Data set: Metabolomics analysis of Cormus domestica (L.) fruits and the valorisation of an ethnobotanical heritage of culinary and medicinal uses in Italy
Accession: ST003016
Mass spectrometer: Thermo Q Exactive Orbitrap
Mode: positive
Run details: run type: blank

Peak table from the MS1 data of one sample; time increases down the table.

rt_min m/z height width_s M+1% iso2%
12.83 236.907 6.8e5 40 - -
12.83 367.245 3.5e5 9 - -
12.83 249.109 2.9e5 3 - -
12.83 306.895 2.5e5 1 - -
12.84 129.030 2.0e6 90 - -
12.84 307.977 3.5e5 3 - -
12.84 115.075 3.4e5 12 - -
12.84 149.972 3.2e5 3 - -
12.84 245.128 2.8e5 1 - -
12.84 225.146 4.8e5 58 - -
12.84 152.969 3.1e5 4 - -
12.85 304.894 7.7e5 98 - -
12.85 440.869 3.6e5 10 - -
12.85 282.048 3.4e5 3 - -
12.85 146.030 3.1e5 3 - -
12.85 85.076 2.7e5 3 - -
12.85 286.959 2.6e5 4 - -
12.85 87.083 4.7e5 4 - -
12.85 381.261 4.1e5 14 - -
12.85 186.045 4.1e5 29 - -
12.85 123.050 3.3e5 5 - -
12.85 101.003 3.2e5 9 - -
12.86 130.964 2.9e5 6 - -
12.86 227.089 2.8e5 8 - -
12.86 129.054 2.9e5 4 - -
12.87 98.961 3.0e5 5 - -
12.87 223.049 3.0e5 3 - -
12.87 578.822 2.7e5 3 - -
12.87 162.992 1.1e6 3 - -
12.87 338.166 3.2e5 11 - -
12.87 90.091 2.8e5 2 - -
12.88 289.925 4.9e5 103 - -
12.88 167.031 4.6e5 91 - -
12.88 136.969 4.1e5 58 - -
12.88 255.149 3.1e5 4 - -
12.88 157.002 2.7e5 2 - -
12.88 289.177 2.6e5 2 - -
12.88 74.097 3.5e5 7 - -
12.88 143.068 2.7e5 6 - -
12.89 160.990 3.3e5 4 - -
12.89 285.131 3.2e5 4 - -
12.89 152.008 3.2e5 2 - -
12.89 231.084 3.0e5 3 - -
12.89 352.897 2.8e5 5 - -
12.90 237.146 1.0e6 125 - -
12.90 299.146 3.9e5 10 - -
12.90 74.068 3.6e5 10 - -
12.90 199.058 3.4e5 20 - -
12.90 128.070 3.0e5 3 - -
12.91 167.988 3.3e5 7 - -
12.91 139.073 7.7e5 38 - -
12.91 269.136 6.0e5 120 - -
12.91 87.083 4.6e5 7 - -
12.91 269.172 3.6e5 18 - -
12.91 218.920 3.3e5 5 - -
12.91 307.977 3.3e5 5 - -
12.91 146.030 3.1e5 4 - -
12.91 179.104 3.0e5 6 - -
12.91 197.128 3.0e5 8 - -
12.91 652.825 2.9e5 4 - -
12.92 267.033 6.2e5 119 - -
12.92 183.099 5.8e5 58 - -
12.92 165.088 4.9e5 53 - -
12.92 174.983 3.4e5 1 - -
12.92 578.822 3.2e5 3 - -
12.92 101.003 2.7e5 1 - -
12.92 512.830 2.7e5 2 - -
12.92 221.938 4.0e5 59 - -
12.92 267.110 2.8e5 2 - -
12.93 382.872 8.5e5 70 - -
12.93 155.068 4.5e5 32 - -
12.93 372.319 4.2e5 10 - -
12.93 167.067 4.0e5 11 - -
12.93 174.982 3.9e5 3 - -
12.93 106.964 2.9e5 4 - -
12.93 179.067 2.9e5 3 - -
12.93 288.989 2.9e5 2 - -
12.93 306.894 2.6e5 5 - -
12.94 129.054 3.0e5 4 - -
12.94 298.200 2.8e5 2 - -
12.95 297.240 3.5e5 4 - -
12.95 265.179 4.0e5 26 - -
12.95 413.302 2.9e5 2 - -
12.96 301.075 8.1e5 126 - -
12.96 278.893 3.0e5 3 - -
12.96 367.245 3.0e5 5 - -
12.96 501.376 2.7e5 2 - -
12.96 314.885 2.3e6 104 - -
12.96 84.081 6.1e5 17 - -
12.96 141.091 3.3e5 4 - -
12.97 289.177 3.3e5 4 - -
12.97 215.125 7.8e5 129 - -
12.97 74.097 3.9e5 3 - -
12.97 237.074 3.2e5 17 - -
12.97 179.104 2.9e5 3 - -
12.98 141.088 1.1e6 95 - -
12.98 223.094 6.9e5 115 - -
12.98 259.094 6.1e5 106 - -
12.98 211.144 3.4e5 2 - -
12.98 130.965 3.5e5 6 - -
